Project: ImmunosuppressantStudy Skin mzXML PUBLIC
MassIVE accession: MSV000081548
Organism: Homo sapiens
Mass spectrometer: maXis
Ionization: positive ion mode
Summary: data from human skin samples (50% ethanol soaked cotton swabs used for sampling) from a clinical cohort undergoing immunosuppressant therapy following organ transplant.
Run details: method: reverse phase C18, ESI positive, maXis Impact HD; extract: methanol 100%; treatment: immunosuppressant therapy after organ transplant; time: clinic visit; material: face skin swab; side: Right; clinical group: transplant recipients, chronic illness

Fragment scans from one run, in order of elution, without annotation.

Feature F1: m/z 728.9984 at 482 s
"m/z","Abund"
"117.0912","128"
"125.0928","128"
"151.0843","118"
"168.0355","111"
"169.0334","143"
"170.0278","89"
"191.0630","157"
"205.1085","111"
"227.1316","118"
"227.9577","114"
"295.1836","107"
"344.9384","111"
"353.8608","118"
"378.2227","114"
"622.0435","125"
"691.9440","118"
"727.3600","125"
"728.9995","999"

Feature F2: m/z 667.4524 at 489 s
"m/z","Abund"
"83.1025","281"
"87.0433","908"
"95.0847","253"
"96.9541","239"
"175.0319","253"
"203.1294","345"
"222.1323","253"
"255.1687","302"
"283.2633","823"
"284.2665","302"
"309.2762","999"
"311.2908","246"
"359.2091","289"
"379.2652","302"
"399.2344","295"
"475.2819","274"
"533.3202","338"
"664.4747","260"

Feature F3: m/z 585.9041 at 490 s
"m/z","Abund"
"95.0828","672"
"117.0930","672"
"140.0743","596"
"146.9928","692"
"184.8993","999"
"191.0164","711"
"242.8585","596"
"300.8285","653"
"313.8323","577"
"317.2637","596"
"429.2804","653"
"558.0318","461"
"559.0101","615"
"583.8712","692"

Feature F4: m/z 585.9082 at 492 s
"m/z","Abund"
"97.0719","465"
"139.0721","452"
"184.8888","630"
"191.1430","493"
"255.0098","479"
"280.2446","479"
"347.1761","493"
"347.3023","410"
"429.2845","520"
"565.3845","999"

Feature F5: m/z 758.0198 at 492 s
"m/z","Abund"
"117.0910","213"
"119.9832","131"
"154.9668","120"
"195.9720","124"
"291.2146","138"
"329.1927","120"
"354.0821","106"
"402.9398","106"
"427.2445","117"
"429.2886","110"
"447.2804","138"
"604.4045","113"
"621.4249","106"
"622.3916","106"
"676.3650","131"
"749.5994","110"
"756.5034","106"
"758.0209","999"

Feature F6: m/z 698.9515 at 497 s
"m/z","Abund"
"87.0447","301"
"145.0842","133"
"163.1079","113"
"184.8790","120"
"185.8958","123"
"189.1097","116"
"191.0024","113"
"200.1336","140"
"203.1211","133"
"277.2254","123"
"319.2137","185"
"327.7126","137"
"359.2058","120"
"487.3275","130"
"591.3791","133"
"618.3931","130"
"676.4393","147"
"698.9496","999"

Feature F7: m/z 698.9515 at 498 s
"m/z","Abund"
"87.0440","126"
"135.1152","102"
"164.9214","134"
"184.8852","104"
"200.9516","113"
"203.1239","198"
"235.9524","88"
"311.2833","115"
"328.9254","102"
"406.0358","93"
"423.2078","104"
"475.2933","104"
"513.2106","93"
"531.3000","91"
"603.4258","91"
"675.4504","115"
"697.3399","96"
"698.9496","999"

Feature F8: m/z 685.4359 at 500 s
"m/z","Abund"
"87.0395","59"
"107.0848","63"
"111.1180","59"
"125.0973","67"
"133.0885","65"
"184.8897","51"
"311.2810","51"
"341.1982","67"
"346.8050","67"
"357.2254","73"
"394.9369","65"
"431.2050","65"
"552.3450","40"
"609.3814","61"
"682.4371","63"
"685.4346","999"

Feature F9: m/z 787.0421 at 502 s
"m/z","Abund"
"53.9595","90"
"117.0902","95"
"124.0867","198"
"175.1344","186"
"184.0766","143"
"301.0112","83"
"311.1458","100"
"389.2490","125"
"412.9787","88"
"427.3674","83"
"429.2859","85"
"447.2842","138"
"448.3039","98"
"505.3448","90"
"751.4588","90"
"783.6425","115"
"785.5203","141"
"787.0364","999"

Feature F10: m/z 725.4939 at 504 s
"m/z","Abund"
"87.0432","756"
"107.0868","401"
"115.0717","579"
"133.0581","392"
"157.1209","495"
"179.0632","383"
"203.1270","476"
"239.1443","383"
"261.1666","514"
"291.2177","551"
"341.1957","430"
"417.2449","625"
"439.2039","625"
"448.2966","383"
"475.2971","411"
"495.2683","448"
"685.4332","999"
"725.4890","821"

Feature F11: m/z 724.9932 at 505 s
"m/z","Abund"
"87.0433","999"
"117.0901","663"
"142.9335","327"
"145.0880","599"
"178.1158","318"
"203.1284","963"
"233.1751","372"
"255.1577","363"
"261.1675","427"
"371.2392","400"
"417.2473","436"
"457.2780","345"
"603.4006","427"
"685.4299","690"
"686.4330","481"
"704.4727","627"
"707.4509","345"
"708.4830","463"

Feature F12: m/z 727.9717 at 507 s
"m/z","Abund"
"87.0447","187"
"125.0594","94"
"135.1128","91"
"203.1275","131"
"235.0172","91"
"261.1686","155"
"283.1556","102"
"341.1872","107"
"353.2368","104"
"475.2962","147"
"555.8595","96"
"649.4216","118"
"685.4280","161"
"686.4418","107"
"704.9733","94"
"725.0070","96"
"725.8186","145"
"727.9700","999"
